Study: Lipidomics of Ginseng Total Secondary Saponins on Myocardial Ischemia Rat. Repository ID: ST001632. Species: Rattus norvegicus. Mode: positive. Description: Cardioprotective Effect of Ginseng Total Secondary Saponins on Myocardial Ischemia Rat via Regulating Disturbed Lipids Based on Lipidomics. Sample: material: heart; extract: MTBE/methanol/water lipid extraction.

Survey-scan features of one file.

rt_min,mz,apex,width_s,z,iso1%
9.74,793.599,7.5e3,12,-,-
9.77,696.537,7.0e3,20,-,-
9.79,645.211,4.8e3,20,-,-
9.90,422.378,3.1e3,10,-,-
9.92,456.404,6.3e3,4,-,-
9.92,436.394,4.8e3,10,-,-
9.98,567.401,5.5e3,7,-,-
10.00,400.393,4.1e3,12,-,-
10.16,793.598,7.1e3,39,-,-
10.20,536.372,7.2e3,5,-,-
10.21,412.394,4.8e3,29,-,-
10.21,594.161,4.2e3,8,-,-
10.24,644.208,5.1e3,17,-,-
10.24,450.409,4.7e3,10,-,-
10.28,470.420,7.5e3,6,-,-
10.29,426.218,7.5e3,17,-,-
10.34,424.393,6.1e3,21,-,-
10.39,524.371,6.6e3,10,-,-
10.39,510.430,5.9e3,5,-,-
10.80,545.402,8.3e3,8,-,-
10.88,680.515,7.0e3,9,-,-
10.94,809.622,6.5e3,6,-,-
11.02,454.282,5.6e3,7,-,-
11.02,478.440,5.6e3,7,-,-
11.06,408.311,5.7e3,4,-,-
11.10,809.623,6.7e3,8,-,-
11.13,927.537,8.5e3,7,-,-
13.88,793.555,6.7e3,7,-,-
14.63,880.801,7.2e3,6,-,-
16.21,898.785,9.0e3,7,-,-
16.25,425.214,9.0e3,8,-,-
16.98,874.784,8.9e3,7,-,-
17.31,902.817,9.0e3,23,-,-
17.35,429.240,8.2e3,16,-,-
17.39,874.787,7.6e3,13,-,-
17.40,905.679,9.0e3,32,-,-
17.40,944.864,7.3e3,10,-,-
17.40,782.568,6.9e3,11,-,-
17.42,816.583,4.0e3,4,-,-
17.43,413.266,8.9e3,21,-,-
17.53,429.240,6.9e3,6,-,-
17.56,874.785,6.5e3,8,-,-
17.76,850.788,8.0e3,8,-,-
17.79,928.662,4.2e3,7,-,-
17.81,590.236,7.0e3,14,-,-
17.81,717.466,5.0e3,8,-,-
17.83,901.762,9.2e3,8,-,-
17.84,902.819,4.4e3,8,-,-
18.06,794.600,5.4e3,5,-,-
18.09,904.834,4.6e3,10,-,-
18.16,681.517,6.8e3,6,-,-
18.16,815.492,3.9e3,18,-,-
18.20,717.467,6.5e3,8,-,-
18.30,782.567,5.5e3,19,-,-
18.36,768.553,6.0e3,10,-,-
18.38,786.601,5.4e3,8,-,-
18.48,454.293,4.5e3,9,-,-
18.55,803.544,7.9e3,7,-,-
18.57,905.679,8.2e3,26,-,-
18.62,696.537,9.0e3,28,-,-
18.62,792.552,3.9e3,16,-,-
18.66,590.237,8.2e3,21,-,-
18.71,794.601,6.2e3,16,-,-
18.71,816.584,5.0e3,8,-,-
18.78,927.662,5.4e3,6,-,-
18.87,1063.478,7.9e3,12,-,-
18.89,786.599,4.0e3,8,-,-
18.98,927.661,5.2e3,12,-,-
19.00,905.678,4.9e3,8,-,-
19.00,810.599,4.0e3,14,-,-
19.06,794.601,5.0e3,16,-,-
19.19,717.467,5.0e3,26,-,-
19.19,681.517,4.0e3,11,-,-
19.32,810.625,7.9e3,42,-,-
19.33,988.926,7.3e3,12,-,-
19.38,989.929,6.4e3,9,-,-
19.40,414.270,3.6e3,5,-,-
19.41,963.913,4.0e3,8,-,-
19.44,936.894,6.6e3,6,-,-
19.44,810.599,5.3e3,30,-,-
19.44,927.661,4.6e3,19,-,-
19.44,792.556,2.8e3,8,-,-
19.46,426.218,4.8e3,18,-,-
19.48,794.601,4.2e3,11,-,-
19.54,905.680,5.5e3,8,-,-
19.54,816.582,2.4e3,4,-,-
19.67,815.490,6.2e3,69,-,-
19.72,794.601,5.4e3,15,-,-
19.78,810.601,3.6e3,9,-,-
19.89,874.786,3.3e3,8,-,-
20.00,794.602,6.1e3,19,-,-
20.04,590.237,6.3e3,22,-,-
20.04,426.218,5.6e3,21,-,-
20.12,810.601,4.9e3,8,-,-
20.13,454.293,3.3e3,26,-,-
20.25,927.661,3.8e3,8,-,-
20.50,804.545,5.3e3,21,-,-
20.71,454.293,5.1e3,14,-,-
20.79,426.218,5.8e3,17,-,-
20.87,717.467,4.2e3,15,-,-
20.97,815.490,6.0e3,16,-,-
21.26,810.625,7.1e3,25,-,-
21.37,442.192,4.3e3,6,-,-
21.49,927.663,2.9e3,8,-,-
21.53,447.344,3.3e3,7,-,-
21.74,804.545,5.5e3,22,-,-
21.76,454.293,4.0e3,7,-,-
21.84,622.578,2.6e3,9,-,-
21.92,794.601,6.3e3,16,-,-
22.12,426.218,5.7e3,8,-,-
22.12,804.545,4.7e3,8,-,-
22.13,696.537,8.8e3,47,-,-
22.20,622.576,3.6e3,9,-,-
22.23,430.244,3.8e3,14,-,-
22.28,717.467,3.8e3,7,-,-
22.50,454.293,4.4e3,43,-,-
22.54,426.218,4.3e3,14,-,-
22.55,442.192,4.8e3,16,-,-
22.55,447.344,3.0e3,6,-,-
22.67,681.517,4.9e3,20,-,-
22.70,622.577,3.7e3,7,-,-
22.70,447.345,2.9e3,11,-,-
22.88,426.218,5.4e3,16,-,-
23.09,414.269,5.2e3,6,-,-
23.09,442.192,3.9e3,14,-,-
23.19,819.516,2.2e3,6,-,-
23.30,827.438,3.9e3,9,-,-
23.35,414.270,2.8e3,10,-,-
23.36,454.292,3.5e3,9,-,-
23.38,717.467,4.6e3,18,-,-
23.46,819.516,3.9e3,10,-,-
23.48,426.218,7.2e3,16,-,-
23.53,696.537,8.0e3,51,-,-
23.67,905.680,3.6e3,31,-,-
23.69,681.518,4.4e3,20,-,-
23.72,717.466,2.3e3,4,-,-
23.75,447.344,3.6e3,7,-,-
